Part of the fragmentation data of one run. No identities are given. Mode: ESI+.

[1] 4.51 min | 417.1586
417.161 [100] / 335.174 [18] / 361.090 [12] / 279.114 [12] / 147.119 [11] / 271.206 [9] / 229.007 [9] / 361.111 [6] / 305.036 [5] / 215.139 [3] / 315.020 [1] / 241.063 [1] / 223.056 [1] / 159.083 [1]

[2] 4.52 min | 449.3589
431.355 [100] / 59.063 [91] / 167.069 [26] / 221.147 [12]

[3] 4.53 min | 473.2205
417.161 [100] / 473.222 [49] / 361.097 [13] / 147.021 [10] / 147.116 [5] / 229.001 [4] / 361.196 [3] / 305.037 [3] / 165.029 [3]

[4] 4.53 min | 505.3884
505.383 [100] / 291.199 [42] / 487.378 [41] / 207.147 [33] / 445.370 [26] / 417.363 [19] / 385.358 [18] / 249.195 [15] / 417.376 [13] / 165.089 [8] / 389.311 [6] / 221.121 [5]

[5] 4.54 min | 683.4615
683.458 [100] / 623.324 [50] / 622.308 [18] / 510.183 [17] / 567.249 [17] / 511.184 [14] / 59.065 [9] / 624.328 [8] / 511.211 [5] / 272.220 [4]

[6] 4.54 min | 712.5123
712.519 [100] / 88.116 [14] / 621.320 [11] / 88.110 [4]

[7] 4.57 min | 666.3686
666.369 [100] / 621.311 [94] / 509.186 [12] / 565.248 [8] / 453.124 [3] / 433.155 [3]

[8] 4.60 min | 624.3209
624.320 [100] / 512.197 [15] / 568.259 [15] / 511.193 [12] / 455.130 [5] / 567.254 [4] / 456.128 [3] / 510.189 [3] / 272.210 [3] / 224.056 [2] / 280.120 [2] / 223.052 [2] / 225.057 [2] / 336.181 [2] / 435.164 [2] / 273.213 [2] / 338.188 [2] / 398.068 [2] / 337.186 [1] / 279.117 [1] / 335.178 [1] / 454.133 [1] / 282.121 [1] / 281.117 [1] / 216.145 [1] / 215.139 [1] / 456.143 [1] / 298.125 [1]

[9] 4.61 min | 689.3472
689.346 [100] / 69.047 [13] / 629.336 [13] / 628.335 [5]

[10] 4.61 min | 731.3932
731.401 [100] / 643.286 [61] / 111.094 [48] / 621.299 [29] / 111.052 [2]

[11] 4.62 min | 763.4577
143.155 [100] / 763.456 [42] / 703.297 [11] / 643.301 [5] / 143.119 [4]

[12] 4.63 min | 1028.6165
621.309 [100] / 638.336 [35] / 1028.602 [11] / 565.250 [8]

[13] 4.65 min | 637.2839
621.311 [100] / 565.255 [25] / 509.185 [21] / 620.286 [7] / 335.178 [5] / 622.311 [3] / 581.238 [3]

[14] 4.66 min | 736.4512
736.444 [100] / 116.144 [49] / 621.307 [13] / 623.327 [9] / 115.089 [7] / 509.184 [4] / 623.304 [4] / 621.345 [4] / 116.107 [2] / 718.351 [2] / 683.174 [2] / 565.228 [2] / 116.087 [2]

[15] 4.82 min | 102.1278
102.129 [100] / 60.047 [62] / 60.083 [14] / 58.067 [8] / 74.098 [6] / 72.083 [3]

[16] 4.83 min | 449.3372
59.064 [100] / 340.232 [19]

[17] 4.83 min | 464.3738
464.375 [100] / 419.324 [35] / 74.101 [16] / 429.375 [16] / 446.374 [14] / 343.015 [10] / 149.028 [8] / 404.346 [8] / 165.094 [7] / 341.015 [5] / 341.033 [4] / 147.024 [3]

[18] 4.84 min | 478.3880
478.394 [100] / 88.115 [79] / 460.178 [12] / 281.047 [5] / 59.064 [3]

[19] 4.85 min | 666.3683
666.369 [100] / 621.310 [83] / 509.185 [11] / 433.161 [4] / 565.251 [4] / 565.238 [3] / 335.178 [3]

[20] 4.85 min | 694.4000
694.400 [100] / 579.539 [18] / 74.098 [10] / 677.449 [4] / 677.516 [3] / 414.270 [2] / 421.256 [2] / 579.494 [1]

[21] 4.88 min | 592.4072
592.409 [100] / 59.063 [10] / 59.068 [3]

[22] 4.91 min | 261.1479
98.977 [100] / 160.004 [40] / 226.181 [29] / 141.000 [27] / 160.035 [21] / 201.063 [12] / 159.031 [12] / 99.982 [11] / 88.116 [10] / 184.099 [8] / 159.011 [7]

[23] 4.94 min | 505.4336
445.371 [100] / 505.431 [80] / 445.299 [46] / 463.388 [14] / 59.059 [14] / 307.293 [14] / 417.374 [13] / 403.350 [10] / 173.134 [5] / 385.345 [4]

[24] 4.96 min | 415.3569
415.354 [100] / 151.075 [40] / 177.091 [16] / 341.298 [13] / 88.113 [10] / 359.311 [9] / 366.332 [7] / 191.110 [6] / 191.101 [6] / 165.083 [6] / 205.122 [5] / 149.094 [4] / 123.086 [4] / 119.092 [4] / 85.064 [3]

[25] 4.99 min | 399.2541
399.251 [100] / 199.074 [29] / 299.166 [16] / 294.276 [14] / 338.963 [9] / 117.075 [9] / 59.065 [4] / 116.058 [3] / 117.068 [2]

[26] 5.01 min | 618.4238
618.428 [100] / 59.064 [19]

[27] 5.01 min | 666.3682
666.367 [100] / 621.311 [73] / 565.242 [13] / 509.185 [9] / 453.116 [5] / 433.159 [2] / 649.462 [2]

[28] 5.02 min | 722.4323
722.428 [100] / 102.130 [20] / 621.293 [6] / 621.317 [6] / 60.084 [5] / 184.072 [4] / 565.264 [4] / 100.115 [4]

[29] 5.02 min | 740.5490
722.505 [100] / 582.349 [45] / 581.494 [22] / 165.091 [8] / 88.109 [4]

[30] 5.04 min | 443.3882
165.091 [100] / 426.333 [62] / 166.091 [52] / 205.126 [40] / 401.331 [21] / 426.295 [17] / 197.136 [15] / 338.999 [14] / 415.364 [13] / 385.307 [12] / 206.122 [12] / 133.099 [10] / 180.107 [8] / 383.002 [8] / 277.120 [6] / 135.116 [5] / 383.338 [4]

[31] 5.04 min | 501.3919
457.362 [100] / 439.350 [75] / 401.286 [28] / 483.393 [25] / 483.371 [23] / 439.359 [21] / 457.379 [15] / 469.360 [12] / 111.095 [6] / 59.060 [4] / 441.193 [4] / 441.344 [4]

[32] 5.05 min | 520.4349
520.436 [100] / 88.113 [42] / 503.306 [29] / 447.386 [8] / 414.264 [8] / 284.301 [5] / 369.354 [4] / 133.085 [3] / 276.130 [3] / 460.268 [2]

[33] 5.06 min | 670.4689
653.447 [100] / 397.239 [96] / 653.480 [91] / 653.266 [55] / 119.085 [49] / 670.471 [44] / 635.521 [27] / 239.235 [25] / 111.092 [17] / 519.378 [12]

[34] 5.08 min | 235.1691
235.167 [100] / 179.102 [40] / 218.104 [8] / 174.081 [4] / 57.071 [2] / 194.123 [2]

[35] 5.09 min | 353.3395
293.083 [100] / 169.097 [47] / 254.212 [47] / 224.146 [22] / 111.123 [15] / 311.192 [13] / 59.072 [11]

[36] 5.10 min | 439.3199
439.315 [100] / 255.140 [12] / 379.265 [11] / 135.110 [8] / 411.337 [7] / 81.074 [7] / 95.086 [5]

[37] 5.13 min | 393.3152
149.023 [100] / 150.026 [78] / 151.028 [63] / 268.182 [17] / 169.044 [16] / 168.035 [15] / 310.145 [13] / 281.175 [12] / 375.365 [11] / 306.218 [10] / 121.033 [10] / 262.152 [9] / 167.029 [9] / 245.022 [9] / 222.092 [9] / 349.213 [8] / 310.189 [8] / 310.207 [5] / 272.892 [5] / 249.120 [5] / 71.087 [4]

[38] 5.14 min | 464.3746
464.375 [100] / 429.087 [29] / 419.320 [25] / 447.111 [23] / 447.351 [16] / 74.096 [12] / 381.213 [7] / 207.034 [5] / 343.022 [4] / 73.051 [3] / 446.381 [2] / 223.070 [2]

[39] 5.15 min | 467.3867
467.383 [100] / 407.346 [18] / 167.044 [7]

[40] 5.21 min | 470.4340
88.114 [100] / 411.227 [22] / 59.064 [8]

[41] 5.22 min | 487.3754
445.364 [100] / 427.350 [29] / 427.366 [29] / 446.318 [20] / 59.064 [15] / 203.108 [14]

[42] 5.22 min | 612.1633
281.051 [100] / 355.071 [74] / 612.161 [61] / 297.080 [57] / 223.062 [27] / 207.035 [22] / 595.116 [16] / 299.064 [16] / 373.079 [9] / 248.988 [8] / 595.143 [8] / 371.103 [8] / 487.052 [6] / 595.326 [5] / 223.088 [4] / 267.001 [3]

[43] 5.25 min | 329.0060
98.985 [100] / 329.002 [71] / 253.003 [37] / 174.994 [19] / 128.951 [14] / 176.998 [12] / 250.996 [5]

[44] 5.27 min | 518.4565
518.455 [100] / 88.113 [19] / 431.353 [13] / 167.068 [2]

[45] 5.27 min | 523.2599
523.258 [100] / 159.079 [38] / 431.350 [17] / 144.058 [14] / 253.126 [12] / 131.053 [2]

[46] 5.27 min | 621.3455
509.185 [100] / 565.249 [88] / 335.177 [37] / 433.156 [28] / 271.209 [26] / 397.065 [21] / 453.129 [20] / 279.115 [16] / 223.055 [10] / 533.392 [10] / 225.064 [8] / 453.110 [8] / 239.079 [7] / 415.182 [6] / 213.154 [6] / 281.122 [5] / 223.042 [5] / 173.037 [4] / 91.054 [4] / 147.119 [4] / 275.060 [4]

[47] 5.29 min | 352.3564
352.356 [100] / 335.281 [12] / 279.101 [8] / 86.100 [4] / 310.180 [3] / 127.082 [2] / 211.110 [1]

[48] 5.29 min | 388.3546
388.356 [100] / 371.319 [89] / 129.057 [48] / 371.233 [36] / 259.182 [24] / 147.070 [19] / 177.114 [18] / 371.188 [13] / 111.043 [13] / 101.059 [10] / 163.080 [9] / 371.211 [8] / 241.175 [8] / 89.059 [7] / 355.083 [7] / 305.231 [6]

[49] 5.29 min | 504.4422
504.443 [100] / 431.350 [66] / 74.099 [27] / 424.335 [19] / 167.060 [3] / 305.207 [2]

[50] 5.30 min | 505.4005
505.406 [100] / 432.358 [45] / 74.098 [16] / 59.061 [15] / 425.329 [10] / 167.071 [6]

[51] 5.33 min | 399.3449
299.154 [100] / 199.079 [60] / 299.167 [40]

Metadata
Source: Homo sapiens
This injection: material: white adipose tissue; treatment: vehicle control (untreated); method: positive ion mode
Dataset: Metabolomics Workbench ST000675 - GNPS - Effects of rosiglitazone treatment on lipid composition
